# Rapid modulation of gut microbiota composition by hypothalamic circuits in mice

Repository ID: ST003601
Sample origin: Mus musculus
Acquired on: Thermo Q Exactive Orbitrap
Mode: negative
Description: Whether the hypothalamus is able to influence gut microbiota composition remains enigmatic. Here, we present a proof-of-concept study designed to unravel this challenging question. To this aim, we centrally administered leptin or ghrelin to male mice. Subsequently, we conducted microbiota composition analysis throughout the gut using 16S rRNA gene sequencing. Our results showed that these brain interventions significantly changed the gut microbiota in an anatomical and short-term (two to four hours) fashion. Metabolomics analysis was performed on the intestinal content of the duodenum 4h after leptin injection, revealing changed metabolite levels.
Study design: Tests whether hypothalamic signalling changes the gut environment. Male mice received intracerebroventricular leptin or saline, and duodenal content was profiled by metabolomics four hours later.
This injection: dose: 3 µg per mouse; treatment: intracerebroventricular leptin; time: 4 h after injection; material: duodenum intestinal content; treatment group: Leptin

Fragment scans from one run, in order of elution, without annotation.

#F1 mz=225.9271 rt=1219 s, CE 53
# Mass;Height
59.9347;59
61.9883;999
91.9895;164
91.9947;82
96.8985;67
112.9861;71

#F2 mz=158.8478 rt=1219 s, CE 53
# Mass;Height
52.7828;275
106.8445;318
137.1470;326
158.8486;999

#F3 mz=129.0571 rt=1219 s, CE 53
# Mass;Height
68.8839;247
84.9440;999
91.9943;349

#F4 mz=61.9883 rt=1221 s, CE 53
# Mass;Height
61.9884;999

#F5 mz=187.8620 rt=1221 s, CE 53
# Mass;Height
61.9884;999
141.8695;566
159.8801;324
187.8619;42

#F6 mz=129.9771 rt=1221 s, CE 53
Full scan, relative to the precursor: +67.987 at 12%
# Mass;Height
61.9883;999
77.9196;38
88.0410;59
91.9914;56
95.0318;40
105.0284;33

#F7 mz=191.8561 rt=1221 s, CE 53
# Mass;Height
54.0418;33
61.9884;999
145.8637;131
160.8173;46
163.8740;109

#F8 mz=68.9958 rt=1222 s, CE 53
# Mass;Height
50.7443;911
51.7610;876
51.8712;893
52.4737;847
52.8649;886
53.0671;931
54.0427;914
54.3798;984
54.6857;853
55.9931;950
56.3969;937
57.6696;925
59.0510;771
59.1500;872
59.5258;835
59.6165;908
60.0790;896
61.7954;875
62.4794;834
62.8965;974
63.0806;999
63.9732;993
65.4853;997
65.6843;910
65.9275;944
67.0908;819

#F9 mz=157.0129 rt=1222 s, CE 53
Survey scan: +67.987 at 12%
# Mass;Height
53.0192;494
89.0078;529
89.0250;926
91.9924;999

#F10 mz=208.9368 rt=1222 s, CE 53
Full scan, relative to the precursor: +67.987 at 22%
# Mass;Height
57.3125;80
58.4404;90
61.9883;999
109.7130;113
113.7104;92
119.0742;112

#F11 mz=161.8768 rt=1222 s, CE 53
# Mass;Height
67.0199;701
77.9806;547
80.9509;628
91.9911;942
105.1271;749
143.8662;999
161.8782;780

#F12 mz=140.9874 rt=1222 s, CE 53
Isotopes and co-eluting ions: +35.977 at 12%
# Mass;Height
66.7300;784
71.6205;674
72.6320;681
91.9895;999
105.8862;696
106.6157;760
110.3549;770

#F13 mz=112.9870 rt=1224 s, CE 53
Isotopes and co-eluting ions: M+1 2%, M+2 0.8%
# Mass;Height
53.9942;14
58.9920;14
68.9958;999
91.9914;26

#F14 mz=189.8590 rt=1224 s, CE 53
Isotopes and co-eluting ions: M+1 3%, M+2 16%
# Mass;Height
58.0406;20
61.9883;999
91.9916;28
103.8768;31
143.8663;652
161.8770;459
189.8593;58

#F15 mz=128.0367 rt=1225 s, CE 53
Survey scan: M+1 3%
# Mass;Height
60.3249;40
62.5181;38
73.5029;42
84.3293;40
91.9904;57
112.3596;45
128.0368;999

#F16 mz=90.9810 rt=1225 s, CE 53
# Mass;Height
52.2216;709
55.2092;802
55.7800;749
68.9006;831
73.4744;999

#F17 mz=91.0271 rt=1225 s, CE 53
# Mass;Height
50.5260;766
52.1082;850
55.8738;942
56.3679;966
62.0913;754
65.8215;999
69.3681;836
88.5840;962

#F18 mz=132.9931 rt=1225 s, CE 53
# Mass;Height
50.1872;197
68.9959;999
81.6025;236
91.9919;319
111.2073;195
111.2832;210

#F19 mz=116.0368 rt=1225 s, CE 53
# Mass;Height
61.5871;783
72.6550;884
91.9895;988
104.5090;999
109.6020;861
110.9372;940

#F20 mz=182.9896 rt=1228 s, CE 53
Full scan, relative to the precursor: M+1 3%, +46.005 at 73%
# Mass;Height
68.9959;999
112.9872;242

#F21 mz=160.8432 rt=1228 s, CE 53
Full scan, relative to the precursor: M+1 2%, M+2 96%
# Mass;Height
51.7504;24
56.6010;28
62.9267;22
80.5453;24
81.9643;27
91.4016;26
160.8436;999

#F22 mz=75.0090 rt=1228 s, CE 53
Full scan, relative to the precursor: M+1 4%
# Mass;Height
71.9996;108
72.9935;126
75.0091;999

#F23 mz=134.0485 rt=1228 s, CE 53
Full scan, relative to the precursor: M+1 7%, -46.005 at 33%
# Mass;Height
60.0651;118
107.0375;367
130.8688;139
134.0486;999

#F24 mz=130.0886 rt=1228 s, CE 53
# Mass;Height
61.9883;999
80.9655;43
88.2417;40
120.3905;47
130.0886;74

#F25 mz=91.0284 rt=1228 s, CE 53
# Mass;Height
56.6410;902
60.6658;827
79.4745;999

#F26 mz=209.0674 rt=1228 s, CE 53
# Mass;Height
61.9883;999
85.8242;98
91.9924;156
113.0215;93
136.8107;103
205.6116;116

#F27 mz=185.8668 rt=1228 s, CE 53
# Mass;Height
57.9756;589
61.9884;999
87.1005;223
91.9909;270
122.0295;242
127.8529;230
139.8744;346
157.8853;322

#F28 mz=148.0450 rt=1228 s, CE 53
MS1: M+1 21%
# Mass;Height
52.6653;410
55.6959;369
61.9885;619
80.6249;467
82.3992;481
91.9920;999
129.2866;459

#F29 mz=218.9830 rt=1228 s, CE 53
# Mass;Height
51.8467;255
53.2556;254
91.9889;402
91.9939;501
99.6173;313
118.4984;326
154.9492;999
172.2263;321
181.3216;315
207.6793;319

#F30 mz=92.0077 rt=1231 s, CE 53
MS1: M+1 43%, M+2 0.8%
# Mass;Height
50.1843;639
53.0434;737
69.6888;813
70.4729;706
84.1706;999

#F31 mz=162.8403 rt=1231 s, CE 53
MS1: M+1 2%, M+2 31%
# Mass;Height
61.9884;76
105.9044;30
145.1282;28
162.8407;999

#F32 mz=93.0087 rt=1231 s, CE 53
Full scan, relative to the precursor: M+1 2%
# Mass;Height
57.7117;788
61.4067;819
63.3877;718
76.4441;728
82.6135;758
86.7109;999

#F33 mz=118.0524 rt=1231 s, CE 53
# Mass;Height
54.0465;283
74.0250;999
91.9906;343
114.8838;324

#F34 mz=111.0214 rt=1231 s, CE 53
# Mass;Height
50.2164;433
60.4962;441
74.1232;525
76.3854;573
78.9598;499
111.0214;999

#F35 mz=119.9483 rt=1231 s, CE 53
# Mass;Height
61.9884;999
74.9677;75
85.0495;71
91.9918;139

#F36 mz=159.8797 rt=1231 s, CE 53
# Mass;Height
61.9884;999
120.0002;264
141.8693;640
159.8804;497

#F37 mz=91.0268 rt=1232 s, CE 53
# Mass;Height
70.1765;961
72.5727;902
88.3209;999

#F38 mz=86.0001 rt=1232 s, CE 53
# Mass;Height
78.9273;342
80.2412;304
86.0004;999

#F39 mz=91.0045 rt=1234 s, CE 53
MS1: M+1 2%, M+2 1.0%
# Mass;Height
68.4356;999

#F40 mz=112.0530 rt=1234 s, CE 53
# Mass;Height
50.7735;34
71.8624;38
72.2721;42
84.5914;46
86.0439;44
86.7073;46
93.2319;51
94.9960;60
112.0532;999
